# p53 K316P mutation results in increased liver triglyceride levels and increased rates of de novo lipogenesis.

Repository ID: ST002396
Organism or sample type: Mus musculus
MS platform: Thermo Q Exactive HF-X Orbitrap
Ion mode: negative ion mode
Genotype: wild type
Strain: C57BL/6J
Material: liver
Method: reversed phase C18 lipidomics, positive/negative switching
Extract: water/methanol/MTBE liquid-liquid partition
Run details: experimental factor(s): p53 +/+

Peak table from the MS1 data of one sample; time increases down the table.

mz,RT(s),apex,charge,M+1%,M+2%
327.006,1030,1.0e5,-,-,-
367.019,1030,9.6e4,-,-,-
738.509,1031,2.2e5,-,-,-
829.877,1031,2.0e5,-,-,-
1477.000,1031,1.8e5,-,-,-
387.121,1031,1.5e5,-,-,-
469.284,1031,1.2e5,-,-,-
532.214,1033,2.7e5,-,-,-
1824.241,1033,2.2e5,-,-,-
863.616,1033,1.8e5,-,-,-
382.995,1033,1.0e5,-,-,-
368.980,1033,1.0e5,-,-,-
1216.832,1034,1.6e5,-,-,-
1473.978,1034,1.4e5,-,-,-
316.984,1034,1.2e5,-,-,-
348.991,1034,1.0e5,-,-,-
1697.228,1036,1.4e5,-,-,-
372.992,1036,1.2e5,-,-,-
443.014,1036,1.0e5,-,-,-
862.584,1037,3.5e5,-,-,-
1075.074,1037,2.2e5,-,-,-
864.528,1037,1.5e5,-,-,-
885.940,1037,1.4e5,-,-,-
307.000,1037,1.3e5,-,-,-
463.001,1037,1.2e5,-,-,-
313.048,1039,1.4e5,-,-,-
324.991,1039,1.2e5,-,-,-
1394.253,1040,3.6e5,1,123,75
669.459,1040,1.9e5,-,-,-
1825.246,1041,1.9e5,-,-,-
830.881,1041,1.6e5,-,-,-
998.065,1041,1.4e5,-,-,-
376.985,1041,1.2e5,-,-,-
708.652,1041,1.2e5,-,-,-
354.204,1041,1.1e5,-,-,-
451.001,1041,1.0e5,-,-,-
963.634,1043,4.9e5,-,-,-
1013.084,1043,1.5e5,-,-,-
473.004,1043,1.4e5,-,-,-
843.067,1043,1.4e5,-,-,-
